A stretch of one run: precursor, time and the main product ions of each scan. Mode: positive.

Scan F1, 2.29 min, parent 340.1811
Big peaks (above 30% of base peak): 110.072	155.093	266.125 | Mid-size peaks (10-30%): 120.080	130.050	147.077	158.092	180.079	244.130	248.115	249.099	260.115	288.110	305.136	323.145 | Small peaks (below 10%): 111.075	176.083	220.118	221.105	244.163	287.126	289.112

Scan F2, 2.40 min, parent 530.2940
Big peaks (above 30% of base peak): 147.078	244.129 | Mid-size peaks (10-30%): 129.103	130.051	171.113	201.125	227.067	227.102	244.093	245.133	261.119 | Small peaks (below 10%): 86.097	157.098	183.115	187.110	202.083	225.163	226.083	243.108	270.181	357.213	530.298

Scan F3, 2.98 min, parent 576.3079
Big peaks (above 30% of base peak): 120.083	183.152	217.129	226.122	235.122	245.132	266.128	314.175	331.165	363.182	428.220 | Mid-size peaks (10-30%): 110.073	155.095	198.127	211.147	216.101	217.085	315.176	330.206	429.222	500.242	573.321

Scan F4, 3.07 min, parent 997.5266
Big peaks (above 30% of base peak): 474.217	604.306	684.357	997.527 | Mid-size peaks (10-30%): 314.176	475.218	605.311	656.361	685.360 | Small peaks (below 10%): 217.123	245.118	266.128	315.178	326.174	346.157	363.183	446.220	489.243	524.313	571.271	657.364	686.363

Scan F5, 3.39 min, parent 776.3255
Big peaks (above 30% of base peak): 203.098	340.142	411.176 | Mid-size peaks (10-30%): 136.072	225.117	383.182	412.179	574.235 | Small peaks (below 10%): 159.073	187.067	197.123	204.100	230.107	245.108	341.143	343.187	366.156	384.186	546.239	575.238	773.409	774.408

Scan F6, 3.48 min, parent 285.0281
Big peaks (above 30% of base peak): 92.053	108.048	110.073	156.016 | Mid-size peaks (10-30%): 130.020 | Small peaks (below 10%): 93.057	109.051	116.074	120.058	120.086	121.091	129.106	132.016	142.071	157.020	168.118	178.139	223.161	229.157	260.195

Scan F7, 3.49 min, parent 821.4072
Big peaks (above 30% of base peak): 527.296 | Mid-size peaks (10-30%): 323.179	428.225	430.240	528.299	821.408 | Small peaks (below 10%): 195.117	226.126	229.161	244.136	267.122	295.118	314.179	326.216	328.174	341.190	392.174	410.214	429.227	509.284	529.301	617.291

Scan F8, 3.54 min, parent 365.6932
Big peaks (above 30% of base peak): 147.117	167.086	217.140	244.172 | Mid-size peaks (10-30%): 84.084	120.084	129.106	130.090	226.161 | Small peaks (below 10%): 84.047	101.111	104.056	110.074	122.063	139.092	168.089	195.081	209.134	218.142	223.160	245.134	245.175

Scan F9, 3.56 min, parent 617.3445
Big peaks (above 30% of base peak): 127.090	155.086	183.154	211.149	316.194 | Mid-size peaks (10-30%): 120.084	184.157	217.139	219.139	245.136	284.146	302.156	317.197	399.211	617.342 | Small peaks (below 10%): 156.087	212.152	244.100	293.166	371.216	463.266	484.301

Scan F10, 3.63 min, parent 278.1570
Big peaks (above 30% of base peak): 103.054	120.081	171.150	182.119 | Mid-size peaks (10-30%): 98.060	121.084	155.120	199.147	200.140	263.141 | Small peaks (below 10%): 91.059	107.049	110.071	116.072	118.069	141.106	149.026	165.080	167.121	169.135	172.081	201.125

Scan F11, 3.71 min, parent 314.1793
Big peaks (above 30% of base peak): 120.082	217.134	245.129 | Mid-size peaks (10-30%): 155.082	218.136	302.150 | Small peaks (below 10%): 84.082	93.045	103.055	110.071	116.071	121.085	127.087	129.103	143.118	158.099	166.094	183.151	195.110	246.130	252.134	274.152

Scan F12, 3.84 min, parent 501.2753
Big peaks (above 30% of base peak): 136.080	155.087	173.134	183.155	226.126	230.120 | Mid-size peaks (10-30%): 116.074	120.085	129.106	184.081	211.151	213.094	215.146	217.140	229.104	229.162	233.135	240.177	245.134	261.132	337.235	340.171

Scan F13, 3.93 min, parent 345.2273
Big peaks (above 30% of base peak): 110.074	178.138	223.160	251.155 | Mid-size peaks (10-30%): 166.065	229.158 | Small peaks (below 10%): 86.098	93.047	111.077	116.073	138.069	179.141	183.152	206.134	224.163	233.144	234.128	252.159	261.138	330.197

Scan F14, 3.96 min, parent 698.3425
Big peaks (above 30% of base peak): 183.154	217.088	229.161 | Mid-size peaks (10-30%): 116.074	120.084	136.078	171.081	197.133	199.110	211.150	212.108	215.145	217.139	226.124	230.166	244.133	331.168	341.191	360.202	365.186	428.225	462.243

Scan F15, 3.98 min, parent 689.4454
Big peaks (above 30% of base peak): 229.159	251.154 | Mid-size peaks (10-30%): 183.153	211.148	223.159	230.162	439.297	461.294	689.445 | Small peaks (below 10%): 110.073	167.085	178.136	212.107	213.125	215.142	217.085	252.156	360.196	364.239	433.298	440.301	534.227

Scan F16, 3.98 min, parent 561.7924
Big peaks (above 30% of base peak): 120.083	136.078	217.138	235.148	263.142 | Mid-size peaks (10-30%): 110.074	116.072	137.080	155.084	173.131	183.152	201.127	212.104	215.141	226.123	229.159	230.119	231.100	245.127	342.185	430.722	527.302

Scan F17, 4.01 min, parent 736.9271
Big peaks (above 30% of base peak): 213.124 | Mid-size peaks (10-30%): 116.070	214.127	229.155 | Small peaks (below 10%): 120.081	155.082	169.132	183.149	200.139	211.144	212.102	215.138	217.131	226.119	228.133	230.114	244.129	245.127	326.209	360.192	409.242	638.351

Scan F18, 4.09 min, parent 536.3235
Big peaks (above 30% of base peak): 229.162	326.216 | Mid-size peaks (10-30%): 230.165	327.220 | Small peaks (below 10%): 86.098	98.062	110.074	126.060	129.105	136.080	155.086	167.122	169.138	183.117	183.156	195.119	211.151	217.140	244.137	245.131	328.221	383.239

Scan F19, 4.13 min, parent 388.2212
Big peaks (above 30% of base peak): 120.087	171.159	177.114	264.079	297.159	300.115	311.157	318.133	320.163	346.696	347.197	361.681	368.691	369.195	370.163	385.190	386.192 | Mid-size peaks (10-30%): 185.089	230.124	268.110	352.679	375.679

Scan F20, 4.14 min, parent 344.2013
Big peaks (above 30% of base peak): 95.067	110.078	178.144 | Mid-size peaks (10-30%): 84.054	84.085	91.058	120.087	122.078	136.060	150.114	153.107	173.088	177.072	214.143	223.165	234.135	244.128	251.163	252.176	258.164	275.209	289.142

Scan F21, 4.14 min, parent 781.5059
Big peaks (above 30% of base peak): 215.151	229.166	230.128	244.143	314.189	360.210	383.252 | Mid-size peaks (10-30%): 110.076	116.079	120.088	121.092	155.092	183.160	211.155	212.115	213.134	227.112	263.155	326.224	337.245	344.200	440.274

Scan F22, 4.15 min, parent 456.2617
Big peaks (above 30% of base peak): 136.084 | Mid-size peaks (10-30%): 229.170	235.159	292.144	405.232	439.222 | Small peaks (below 10%): 86.101	91.061	110.078	116.077	119.056	137.087	183.160	195.085	211.155	217.145	236.161	293.146	362.185	383.251	393.213	440.225

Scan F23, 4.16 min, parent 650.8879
Big peaks (above 30% of base peak): 201.135	230.127	337.241 | Mid-size peaks (10-30%): 155.090	173.139	183.160	213.101	217.146	231.130	244.143	245.141	252.148	300.209	365.238 | Small peaks (below 10%): 120.087	133.068	136.085	229.168	342.200	366.243	594.360	609.375

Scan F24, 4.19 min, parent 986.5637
Big peaks (above 30% of base peak): 337.233	365.230	383.241	480.296	986.567 | Mid-size peaks (10-30%): 217.142	229.162	245.135	360.202	366.234	481.298	609.356	627.370	724.425	725.428	871.498 | Small peaks (below 10%): 183.155	211.152	263.148	338.237	610.360	872.500

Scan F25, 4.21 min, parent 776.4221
Big peaks (above 30% of base peak): 245.113 | Mid-size peaks (10-30%): 169.133	197.128	230.113	246.116	296.195	331.159	342.179	455.262	583.320	725.416 | Small peaks (below 10%): 120.080	217.133	355.159	395.263	397.241	472.289	496.310	584.324	608.336	626.346	707.406

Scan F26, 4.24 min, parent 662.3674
Big peaks (above 30% of base peak): 245.111 | Mid-size peaks (10-30%): 120.078	169.132	244.127	246.115	298.173	342.179	397.241	455.260	496.307	583.318 | Small peaks (below 10%): 101.071	136.075	171.112	181.097	197.127	199.106	209.088	227.101	229.153	472.286	584.318

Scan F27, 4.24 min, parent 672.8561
Big peaks (above 30% of base peak): 136.075	169.132	171.111	183.149	199.106	215.138	217.131	229.153	230.113	244.127	245.113	263.137	298.173	341.174	342.179	360.188	361.190	397.241	473.270	474.271 | Mid-size peaks (10-30%): 195.108	197.128

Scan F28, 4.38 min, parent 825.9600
Big peaks (above 30% of base peak): 199.107	227.102	230.113	344.181	583.323	725.418 | Mid-size peaks (10-30%): 169.133	197.128	229.115	229.155	244.129	245.128	296.196	331.163	342.180	345.184	395.263	397.242	472.291	584.328	626.348	708.402

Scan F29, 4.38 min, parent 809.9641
Big peaks (above 30% of base peak): 263.140	360.192 | Mid-size peaks (10-30%): 361.194 | Small peaks (below 10%): 126.056	169.137	195.112	197.130	200.140	215.137	229.151	244.129	264.143	308.196	325.187	362.196	459.260	638.353	639.351

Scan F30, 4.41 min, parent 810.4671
Big peaks (above 30% of base peak): 263.140	360.193 | Mid-size peaks (10-30%): 361.195 | Small peaks (below 10%): 126.057	169.134	183.149	195.114	197.127	200.142	215.140	228.137	229.154	230.115	264.142	308.198	326.207	362.199	409.245	428.214	459.263	638.350	639.361

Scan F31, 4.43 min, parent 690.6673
Big peaks (above 30% of base peak): 120.079	195.110	226.117	269.104	331.157	380.164	428.207 | Mid-size peaks (10-30%): 169.133	198.120	217.128	229.151	235.114	263.134	278.146	296.157	323.165	341.174	395.221	397.161	429.210	485.233	682.840

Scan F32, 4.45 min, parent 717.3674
Big peaks (above 30% of base peak): 169.129	245.107	381.202	409.196	508.262	583.307 | Mid-size peaks (10-30%): 120.078	197.123	217.128	246.109	292.120	310.131	342.171	410.199	427.259	455.251	480.265	584.309 | Small peaks (below 10%): 296.188	472.279	509.265	555.315

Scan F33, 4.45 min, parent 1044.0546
Big peaks (above 30% of base peak): 245.106	827.405 | Mid-size peaks (10-30%): 246.109	342.171	583.307	828.408 | Small peaks (below 10%): 355.152	356.137	373.160	455.251	472.277	584.309	638.331	682.372	829.412	865.449	926.469	1032.577	1033.581

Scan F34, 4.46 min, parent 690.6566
Big peaks (above 30% of base peak): 120.078	226.112	278.142	323.162	331.151	397.153	428.200	429.201 | Mid-size peaks (10-30%): 110.066	195.108	198.119	217.076	234.101	235.113	269.099	296.152	341.172	377.203	380.157	485.224	673.320	682.834

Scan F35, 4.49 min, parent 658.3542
Big peaks (above 30% of base peak): 211.137	245.107	342.168	583.301 | Mid-size peaks (10-30%): 120.078	167.113	183.143	195.108	197.122	199.100	209.087	217.126	229.145	244.121	246.107	308.185	344.169	427.256	455.248	472.274	584.302	638.325

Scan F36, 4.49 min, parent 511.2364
Big peaks (above 30% of base peak): 227.110	255.104 | Mid-size peaks (10-30%): 130.060	228.113	229.146	256.108	283.097 | Small peaks (below 10%): 110.067	284.100

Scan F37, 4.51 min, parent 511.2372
Big peaks (above 30% of base peak): 227.110	255.104 | Mid-size peaks (10-30%): 130.061	228.113	229.147	256.108	283.098 | Small peaks (below 10%): 86.093	129.099	183.144	229.119	284.102

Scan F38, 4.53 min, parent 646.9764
Big peaks (above 30% of base peak): 110.068	120.078	195.108	226.113	235.115	259.129	266.118	278.143	296.150	331.151	363.167	419.709	428.201 | Mid-size peaks (10-30%): 115.084	155.087	183.144	212.135	298.165	364.165	420.210	429.208	616.816

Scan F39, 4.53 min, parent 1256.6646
Big peaks (above 30% of base peak): 245.107	583.307	653.344	827.408	828.407 | Mid-size peaks (10-30%): 102.052	246.109	340.151	355.148	453.234	455.252	584.308	635.330	654.342	829.409	1032.584 | Small peaks (below 10%): 226.115	373.163	555.313	636.321	933.505	1033.575

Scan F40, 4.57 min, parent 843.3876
Big peaks (above 30% of base peak): 843.390 | Small peaks (below 10%): 102.055	116.068	120.082	183.146	195.136	200.137	211.142	213.126	217.129	227.101	229.152	244.128	245.114	246.108	326.204	340.157	342.177	344.174	584.306	638.331	771.404

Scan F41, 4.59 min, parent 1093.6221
Big peaks (above 30% of base peak): 344.182	926.501 | Mid-size peaks (10-30%): 227.103	345.185	583.324	927.504 | Small peaks (below 10%): 199.109	229.120	247.129	308.198	342.182	346.189	454.232	455.265	472.241	584.329	638.352	682.394	865.479	928.503	1032.613	1033.611

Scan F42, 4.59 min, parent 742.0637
Big peaks (above 30% of base peak): 200.140 | Mid-size peaks (10-30%): 141.103	155.120	183.114	183.149	211.145	228.133	229.155	244.133	245.111	344.181	666.017	666.348	667.353 | Small peaks (below 10%): 86.098	195.114	201.140	212.148	230.115	312.190	633.666	666.692

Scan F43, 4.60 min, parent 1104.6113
Big peaks (above 30% of base peak): 200.140	344.182	345.186	583.324	926.499	948.480	990.546	991.049	991.549	992.052	1104.608 | Mid-size peaks (10-30%): 201.143	227.104	228.134	245.114	308.196	494.217	638.351	818.954	819.458	927.498	933.020

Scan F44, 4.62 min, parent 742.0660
Big peaks (above 30% of base peak): 155.119	183.150	200.140	211.143	666.690 | Mid-size peaks (10-30%): 136.078	155.084	183.115	184.154	199.112	201.137	213.087	215.139	228.136	229.157	231.115	244.132	308.197	428.210	566.290	666.022	666.366

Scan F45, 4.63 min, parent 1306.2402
Big peaks (above 30% of base peak): 344.183	583.326	653.362	926.503	927.504 | Mid-size peaks (10-30%): 227.104	340.164	345.184	453.247	454.231	455.265	472.237	584.326	636.340	654.361	928.506	1032.610	1033.615 | Small peaks (below 10%): 229.121	342.178	638.358	655.379

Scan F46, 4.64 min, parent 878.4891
Big peaks (above 30% of base peak): 227.106	344.183	453.245	653.365 | Mid-size peaks (10-30%): 169.135	173.131	195.115	197.132	199.110	201.127	226.120	229.121	229.157	244.132	247.128	340.166	345.188	545.794	583.325	600.316	635.352	636.347

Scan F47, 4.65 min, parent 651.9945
Big peaks (above 30% of base peak): 84.046	110.073	120.082	183.149	215.142	217.082	226.120	229.155	235.119	244.128	245.130	266.124	315.155	323.174	324.183	331.165	363.178	364.177	428.216	429.216	500.234	567.302

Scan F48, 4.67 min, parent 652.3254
Big peaks (above 30% of base peak): 110.071	115.089	120.080	169.134	195.112	212.140	216.098	226.120	235.115	245.130	249.099	266.124	278.147	295.170	323.171	331.160	363.175	395.222	428.213	500.234	607.815	628.296

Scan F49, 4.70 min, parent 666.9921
Big peaks (above 30% of base peak): 244.127	341.179 | Mid-size peaks (10-30%): 110.070	120.079	195.111	201.123	213.086	229.153	235.119	245.130	278.150	296.158	326.169	342.180	363.174	377.210	388.165	455.209	478.266	493.239	540.296	569.297

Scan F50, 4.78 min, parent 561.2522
Big peaks (above 30% of base peak): 120.083	319.153	394.194	441.212	525.260	525.756	561.254 | Mid-size peaks (10-30%): 84.081	116.071	129.102	136.074	160.113	167.058	215.139	217.133	244.133	310.146	394.703	441.717	456.706	491.230	547.762

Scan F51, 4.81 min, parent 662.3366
Big peaks (above 30% of base peak): 244.130	341.182	397.170 | Mid-size peaks (10-30%): 120.081	130.050	147.077	183.149	195.113	235.121	245.132	269.107	278.152	296.162	342.189	363.180	367.234	380.169	395.231	533.767	573.321 | Small peaks (below 10%): 485.746	526.270

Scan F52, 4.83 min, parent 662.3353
Big peaks (above 30% of base peak): 244.130	341.183 | Mid-size peaks (10-30%): 110.071	120.081	147.076	183.152	195.114	211.145	235.121	245.132	266.128	269.107	278.150	296.165	342.184	363.180	395.225	397.165	472.247	485.242	573.316	633.314

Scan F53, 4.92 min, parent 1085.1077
Big peaks (above 30% of base peak): 344.183	345.192	583.331	926.508	1083.557 | Mid-size peaks (10-30%): 183.151	199.109	211.144	227.103	230.115	337.225	365.217	448.391	454.228	519.293	527.285	556.334	584.324	609.348	927.514	928.503	1032.612

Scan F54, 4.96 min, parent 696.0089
Big peaks (above 30% of base peak): 331.162	428.215 | Mid-size peaks (10-30%): 110.073	120.081	183.149	195.114	212.138	216.100	226.117	234.110	244.132	278.150	296.162	314.135	323.173	363.174	388.167	395.227	413.164	429.216	493.238	641.316

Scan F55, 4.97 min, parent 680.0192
Big peaks (above 30% of base peak): 116.074	120.083	183.152	211.146	226.115	229.154	244.132	266.125	323.173	325.127	326.128	353.123	363.181 | Mid-size peaks (10-30%): 130.068	164.117	240.035	245.125	258.052	296.160	450.172	500.185	558.285

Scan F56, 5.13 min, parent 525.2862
Big peaks (above 30% of base peak): 110.070	525.287 | Mid-size peaks (10-30%): 102.057	116.074	129.103	132.105	156.097	175.117	185.070	195.108	197.131	212.102	229.158	235.121	266.127	282.068	286.182	311.713	323.177	363.185	461.465	463.213

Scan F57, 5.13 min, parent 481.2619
Big peaks (above 30% of base peak): 481.260 | Mid-size peaks (10-30%): 188.068	199.107	207.107	227.104	229.152	254.103	289.131 | Small peaks (below 10%): 84.082	110.074	116.069	139.088	155.090	166.114	175.124	181.055	231.135	244.125	249.095	266.123	285.026	293.778

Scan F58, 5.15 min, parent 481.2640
Big peaks (above 30% of base peak): 481.267 | Mid-size peaks (10-30%): 110.071	116.074	129.103	136.071	172.103	203.109	207.109	266.126	437.212 | Small peaks (below 10%): 87.054	99.058	120.083	155.088	161.082	257.086	261.086	304.098	314.677	333.147	334.679	431.701

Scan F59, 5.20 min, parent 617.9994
Big peaks (above 30% of base peak): 120.083	244.135	278.155	341.189 | Mid-size peaks (10-30%): 110.075	130.053	147.081	195.119	235.123	245.137	249.103	252.148	266.133	296.165	342.191	363.187	395.234	419.726	420.223	468.253	540.024	545.326

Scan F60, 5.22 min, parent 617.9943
Big peaks (above 30% of base peak): 244.133	266.129	341.187 | Mid-size peaks (10-30%): 104.056	110.072	120.082	147.078	155.094	183.152	195.115	235.124	245.136	278.154	296.163	315.156	342.188	363.182	363.679	377.217	419.724	558.295	558.795

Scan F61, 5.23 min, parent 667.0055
Big peaks (above 30% of base peak): 244.131	278.156	341.187 | Mid-size peaks (10-30%): 110.072	120.082	129.105	166.054	173.136	181.099	185.132	225.076	235.123	252.083	266.127	285.105	296.160	342.188	388.675	395.227	397.145	397.176	464.268

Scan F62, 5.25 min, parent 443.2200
Big peaks (above 30% of base peak): 110.072	266.163 | Mid-size peaks (10-30%): 84.081	102.058	115.089	116.073	129.105	139.086	155.089	168.112	182.107	185.100	217.131	218.133	233.190	235.134	249.135	261.096	274.151	298.772	371.691	383.194

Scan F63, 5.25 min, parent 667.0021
Big peaks (above 30% of base peak): 235.119	244.131	278.151	341.183	395.240	413.161 | Mid-size peaks (10-30%): 101.074	120.080	159.093	183.147	197.105	199.108	238.123	245.126	266.127	285.105	324.161	342.186	367.232	378.224	391.173	632.313

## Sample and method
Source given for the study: environmental samples
Mass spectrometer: maXis
Preparation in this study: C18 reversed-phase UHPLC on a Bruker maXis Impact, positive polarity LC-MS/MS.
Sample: setting: cave; material: bacterial isolate
Project: Cave Bacteria Metabolic Profiling
